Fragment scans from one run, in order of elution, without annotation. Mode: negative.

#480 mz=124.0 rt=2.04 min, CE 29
59.9 : 3% / 61.2 : 11% / 61.9 : 100% / 78.7 : 5%
79.6 : 71% / 91.8 : 4% / 92.9 : 5% / 103.8 : 6%
104.9 : 18% / 123.9 : 41%

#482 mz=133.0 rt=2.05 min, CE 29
114.9 : 3% / 132.9 : 100%

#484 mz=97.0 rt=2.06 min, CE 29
52.8 : 5% / 96.8 : 100%

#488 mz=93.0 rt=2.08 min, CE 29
91.9 : 7% / 92.8 : 100%

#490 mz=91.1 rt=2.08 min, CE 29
72.9 : 1% / 75.9 : 1% / 90.8 : 100%

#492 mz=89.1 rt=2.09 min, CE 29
74.8 : 1% / 76.0 : 1% / 88.8 : 100%

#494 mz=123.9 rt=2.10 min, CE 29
59.8 : 6% / 61.6 : 100% / 79.5 : 89% / 90.7 : 3%
91.9 : 4% / 92.8 : 8% / 103.8 : 10% / 104.8 : 18%
105.9 : 5% / 123.9 : 37%

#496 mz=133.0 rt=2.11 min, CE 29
114.9 : 4% / 132.9 : 100%

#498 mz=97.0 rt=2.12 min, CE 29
52.8 : 3% / 96.7 : 100%

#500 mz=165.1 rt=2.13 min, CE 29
73.9 : 9% / 74.8 : 10% / 92.8 : 7% / 101.0 : 8%
101.9 : 18% / 120.3 : 7% / 121.0 : 15% / 132.9 : 13%
136.0 : 15% / 137.0 : 34% / 146.8 : 100% / 147.9 : 14%
149.0 : 24% / 164.9 : 23%

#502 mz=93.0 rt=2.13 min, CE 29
60.9 : 1% / 61.9 : 1% / 92.8 : 100%

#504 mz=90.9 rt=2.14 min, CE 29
73.1 : 1% / 76.9 : 1% / 89.3 : 2% / 90.8 : 100%

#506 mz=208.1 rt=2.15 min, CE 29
119.0 : 4% / 119.9 : 21% / 120.8 : 10% / 144.9 : 4%
146.0 : 8% / 163.3 : 4% / 164.0 : 100% / 165.1 : 3%
189.1 : 4% / 189.9 : 7% / 191.0 : 2% / 208.1 : 4%

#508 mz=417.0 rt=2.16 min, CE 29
208.1 : 100%

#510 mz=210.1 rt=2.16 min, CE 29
118.9 : 2% / 119.9 : 12% / 120.9 : 22% / 121.9 : 8%
146.0 : 5% / 147.1 : 9% / 164.0 : 21% / 165.0 : 100%
166.0 : 6% / 189.8 : 3% / 191.0 : 8% / 192.0 : 3%

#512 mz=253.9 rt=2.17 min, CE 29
207.2 : 19% / 208.0 : 100% / 234.9 : 5%

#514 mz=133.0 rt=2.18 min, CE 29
114.8 : 6% / 132.9 : 100%

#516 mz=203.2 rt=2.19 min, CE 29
115.8 : 29% / 141.9 : 10% / 159.0 : 100% / 160.1 : 11%
173.0 : 3% / 185.9 : 9% / 203.0 : 2%

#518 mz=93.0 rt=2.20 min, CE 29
61.9 : 1% / 89.9 : 1% / 92.7 : 100%

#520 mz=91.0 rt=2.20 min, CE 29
76.9 : 1% / 90.7 : 100%

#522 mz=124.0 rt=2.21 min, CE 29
61.7 : 100% / 79.6 : 85% / 91.8 : 7% / 92.8 : 4%
104.1 : 6% / 104.9 : 17% / 105.9 : 2% / 123.8 : 26%

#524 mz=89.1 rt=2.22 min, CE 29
88.0 : 12% / 88.8 : 100%

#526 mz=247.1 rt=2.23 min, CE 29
110.8 : 40% / 111.8 : 3% / 155.1 : 4% / 173.0 : 100%
174.1 : 8%

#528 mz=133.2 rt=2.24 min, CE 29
88.9 : 1% / 114.9 : 4% / 132.9 : 100%

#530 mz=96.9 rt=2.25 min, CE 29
52.6 : 4% / 96.7 : 100%

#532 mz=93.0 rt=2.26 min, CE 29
60.9 : 1% / 71.9 : 1% / 72.9 : 1% / 73.9 : 1%
77.1 : 1% / 92.8 : 100%

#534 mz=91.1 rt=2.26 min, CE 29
89.9 : 10% / 90.9 : 100%

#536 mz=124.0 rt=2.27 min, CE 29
61.6 : 100% / 79.6 : 75% / 91.8 : 5% / 104.0 : 9%
104.8 : 10% / 105.9 : 3% / 123.9 : 33%

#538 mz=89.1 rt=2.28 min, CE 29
74.8 : 100% / 75.9 : 10%

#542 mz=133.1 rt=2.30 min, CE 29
114.8 : 4% / 132.9 : 100%

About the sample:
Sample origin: Nicotiana tabacum
Strain: White Burley
Method: LC-MS negative ion mode, Thermo LTQ
Material: leaf
Data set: M-CMV infected Nicotiana tabacum
Repository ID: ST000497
